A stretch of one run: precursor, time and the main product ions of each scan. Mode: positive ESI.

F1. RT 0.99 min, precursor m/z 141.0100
117.9905, 1.000
136.0012, 0.816
58.9538, 0.343
100.0244, 0.147
113.9638, 0.121
99.0805, 0.110
95.0856, 0.100
123.0804, 0.086
99.9799, 0.085
137.0021, 0.081
118.9913, 0.077
131.9743, 0.058
116.9660, 0.049
118.0349, 0.047

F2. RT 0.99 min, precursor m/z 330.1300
254.1238, 1.000
80.9480, 0.311
236.1123, 0.219
84.9598, 0.179
230.8810, 0.162
217.0481, 0.143
283.8192, 0.134
82.9450, 0.128
248.8915, 0.111
199.0820, 0.102
235.0592, 0.094
100.0242, 0.083
159.0503, 0.076
255.1236, 0.055

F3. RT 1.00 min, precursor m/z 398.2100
303.1315, 1.000
285.1212, 0.429
267.1551, 0.294
285.1656, 0.265
208.0587, 0.152
304.1334, 0.138
190.0478, 0.060
286.1231, 0.056
268.1570, 0.036
286.1674, 0.036

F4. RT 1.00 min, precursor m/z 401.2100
305.1290, 1.000
306.1309, 0.401
287.1186, 0.400
285.1656, 0.195
267.1552, 0.191
210.0558, 0.167
288.1203, 0.167
269.1530, 0.116
287.1641, 0.108
307.1268, 0.102
268.1572, 0.102
286.1675, 0.097
192.0450, 0.063
211.0576, 0.044

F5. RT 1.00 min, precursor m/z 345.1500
303.1315, 1.000
285.1211, 0.391
285.1656, 0.318
250.0803, 0.312
267.1551, 0.293
208.0587, 0.268
214.1038, 0.247
232.1142, 0.193
304.1334, 0.173
232.0699, 0.150
190.0478, 0.083
305.1287, 0.074
286.1231, 0.065
286.1674, 0.055

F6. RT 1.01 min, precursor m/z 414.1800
224.0363, 1.000
301.0985, 0.978
319.1094, 0.874
206.0257, 0.698
283.1326, 0.438
188.0595, 0.186
188.0137, 0.061
301.1406, 0.059
242.0467, 0.053
170.0489, 0.052
320.1122, 0.050
302.1012, 0.050

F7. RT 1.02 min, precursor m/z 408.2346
295.1498, 1.000
200.0768, 0.649
218.0877, 0.225
296.1527, 0.147
285.1663, 0.098
267.1551, 0.067
313.1595, 0.063
362.7869, 0.061
201.0789, 0.045
182.0665, 0.035

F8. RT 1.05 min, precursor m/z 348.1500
305.1289, 1.000
306.1311, 0.620
287.1185, 0.409
252.0774, 0.387
210.0557, 0.300
230.8809, 0.291
307.1267, 0.238
285.1657, 0.230
288.1207, 0.226
102.0914, 0.218
286.1672, 0.192
267.1551, 0.184
214.1036, 0.178
269.1530, 0.174

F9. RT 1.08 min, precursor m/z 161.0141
84.9598, 1.000
119.9877, 0.827
137.9982, 0.740
102.9703, 0.246
78.9240, 0.141
113.9638, 0.127
143.9969, 0.127
137.0020, 0.123
118.9912, 0.119
120.9808, 0.100
60.9509, 0.100
101.9770, 0.057
125.9863, 0.052
131.9746, 0.049

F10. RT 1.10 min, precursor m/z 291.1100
232.1150, 1.000
250.0805, 0.917
214.1036, 0.742
232.0710, 0.456
84.9601, 0.443
80.9483, 0.404
249.0863, 0.359
208.0593, 0.335
244.9032, 0.323
231.1204, 0.131
222.8867, 0.101
195.0643, 0.101
195.9575, 0.098
245.9052, 0.095

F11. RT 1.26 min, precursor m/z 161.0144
84.9598, 1.000
119.9878, 0.709
137.9982, 0.610
102.9704, 0.258
143.9969, 0.123
120.9809, 0.104
78.9241, 0.102
137.0023, 0.099
113.9637, 0.095
118.9915, 0.091
101.9770, 0.071
125.9862, 0.059
60.9510, 0.059
69.0702, 0.051

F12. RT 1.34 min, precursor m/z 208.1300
84.9598, 1.000
143.9970, 0.453
102.9703, 0.188
125.9865, 0.165
208.1336, 0.149
149.0600, 0.126
80.9480, 0.124
120.9809, 0.110
103.0755, 0.051
162.0075, 0.047
59.0496, 0.037
184.9094, 0.034

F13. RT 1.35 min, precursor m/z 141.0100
117.9905, 1.000
136.0011, 0.895
58.9538, 0.352
100.0244, 0.222
113.9638, 0.103
99.9799, 0.096
118.9914, 0.092
137.0023, 0.085
118.0349, 0.083
116.9661, 0.070
81.0701, 0.051
72.9375, 0.049
131.9744, 0.048
95.0855, 0.043

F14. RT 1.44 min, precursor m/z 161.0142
119.9877, 1.000
84.9598, 0.988
137.9982, 0.838
102.9704, 0.259
78.9240, 0.195
118.9914, 0.144
137.0020, 0.143
143.9968, 0.121
113.9637, 0.119
120.9810, 0.104
69.0702, 0.078
101.9771, 0.075
60.9511, 0.067
76.9283, 0.057

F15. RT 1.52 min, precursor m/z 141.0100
117.9906, 1.000
136.0012, 0.846
58.9538, 0.344
100.0244, 0.206
99.9799, 0.093
118.9915, 0.084
137.0021, 0.081
118.0349, 0.074
113.9638, 0.072
84.9598, 0.046
116.9661, 0.046
131.9744, 0.042
99.0443, 0.040
59.9546, 0.035

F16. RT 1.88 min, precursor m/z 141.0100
117.9906, 1.000
136.0012, 0.856
58.9539, 0.323
100.0244, 0.215
99.9799, 0.084
137.0019, 0.083
113.9639, 0.081
118.9915, 0.079
116.9659, 0.062
118.0348, 0.061
118.0463, 0.047
95.0856, 0.044
84.9597, 0.040
56.9652, 0.039

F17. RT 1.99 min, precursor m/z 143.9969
84.9598, 1.000
79.0181, 0.306
102.9703, 0.245
88.0232, 0.160
120.9809, 0.108
122.0193, 0.057
56.9653, 0.055
70.0129, 0.046

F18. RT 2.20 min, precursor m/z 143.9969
84.9599, 1.000
79.0181, 0.373
102.9703, 0.227
88.0233, 0.215
120.9809, 0.105
122.0194, 0.075
56.9653, 0.064
70.0129, 0.061

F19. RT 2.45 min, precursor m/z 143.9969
84.9599, 1.000
79.0181, 0.555
88.0233, 0.340
102.9703, 0.238
122.0194, 0.139
120.9809, 0.107
70.0129, 0.085
56.9653, 0.081
85.0398, 0.043

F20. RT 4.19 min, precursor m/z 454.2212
454.2216, 1.000
199.9962, 0.186
313.2731, 0.037
166.9745, 0.022
282.2809, 0.020
80.9482, 0.019
209.9809, 0.018
229.7785, 0.017
116.1537, 0.016
385.1999, 0.016
271.1370, 0.014
275.9512, 0.014
102.9229, 0.014

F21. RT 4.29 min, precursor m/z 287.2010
85.0650, 1.000
287.1985, 0.891
251.1786, 0.396
269.1910, 0.376
95.0859, 0.298
81.0704, 0.283
209.1333, 0.260
211.1494, 0.255
69.0705, 0.230
180.0820, 0.212
83.0859, 0.208
245.1949, 0.206
169.1025, 0.191
57.0707, 0.190

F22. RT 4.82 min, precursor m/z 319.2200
80.9483, 1.000
189.0742, 0.994
97.1015, 0.490
57.0706, 0.488
203.0901, 0.478
83.0858, 0.448
69.0705, 0.447
217.1048, 0.444
71.0861, 0.442
245.1356, 0.393
55.0548, 0.355
95.0857, 0.349
165.1394, 0.346
190.9866, 0.329

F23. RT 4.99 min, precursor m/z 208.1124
84.9599, 1.000
143.9970, 0.388
208.1122, 0.260
102.9703, 0.209
125.9863, 0.170
150.0664, 0.152
120.9809, 0.087
165.1137, 0.047
80.9481, 0.037
166.0977, 0.035
162.0076, 0.035

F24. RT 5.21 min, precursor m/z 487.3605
487.3646, 1.000
80.9481, 0.570
82.9451, 0.119
121.1619, 0.081
96.8949, 0.073
144.0585, 0.064
67.9480, 0.063

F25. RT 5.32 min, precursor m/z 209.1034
150.0664, 1.000
84.9598, 0.692
168.0769, 0.366
143.9969, 0.249
102.9702, 0.151
125.9865, 0.113
80.9481, 0.071
117.9594, 0.057
120.9808, 0.056
145.0003, 0.039
133.9681, 0.037
166.0976, 0.032

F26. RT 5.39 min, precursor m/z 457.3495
457.3521, 1.000
80.9481, 0.173
360.1388, 0.023
233.0793, 0.022
82.9452, 0.020
321.2339, 0.019
266.8029, 0.018
63.9948, 0.018
60.0583, 0.014
51.9120, 0.014
56.0849, 0.014

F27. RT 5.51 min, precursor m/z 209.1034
150.0663, 1.000
84.9598, 0.447
168.0769, 0.366
143.9970, 0.158
102.9703, 0.106
125.9863, 0.061
80.9481, 0.057
120.9812, 0.046
117.9593, 0.041
133.9676, 0.035

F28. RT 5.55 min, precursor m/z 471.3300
471.3279, 1.000
80.9481, 0.305
82.9451, 0.139
386.2768, 0.052
57.0704, 0.031
239.8260, 0.026
239.2863, 0.023
296.3633, 0.023

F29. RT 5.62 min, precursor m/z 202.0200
179.0072, 1.000
156.0088, 0.652
137.9982, 0.464
160.9971, 0.316
80.9482, 0.253
128.1439, 0.229
78.9244, 0.225
64.0163, 0.210
82.9450, 0.087
137.9608, 0.086
155.0085, 0.073
161.0161, 0.060
76.9281, 0.057

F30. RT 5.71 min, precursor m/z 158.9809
76.9282, 1.000
135.9652, 0.108
74.9313, 0.099
102.0913, 0.075
153.9756, 0.069
136.0014, 0.053
59.0609, 0.050
100.0757, 0.048
154.0114, 0.045

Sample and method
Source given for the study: environmental samples
MS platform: Q Exactive
Preparation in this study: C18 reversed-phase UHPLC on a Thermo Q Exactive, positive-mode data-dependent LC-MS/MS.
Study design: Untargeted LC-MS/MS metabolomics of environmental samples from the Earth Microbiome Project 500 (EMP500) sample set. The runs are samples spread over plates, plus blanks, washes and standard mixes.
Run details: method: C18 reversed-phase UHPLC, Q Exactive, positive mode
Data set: EMP 500 Metabolomics
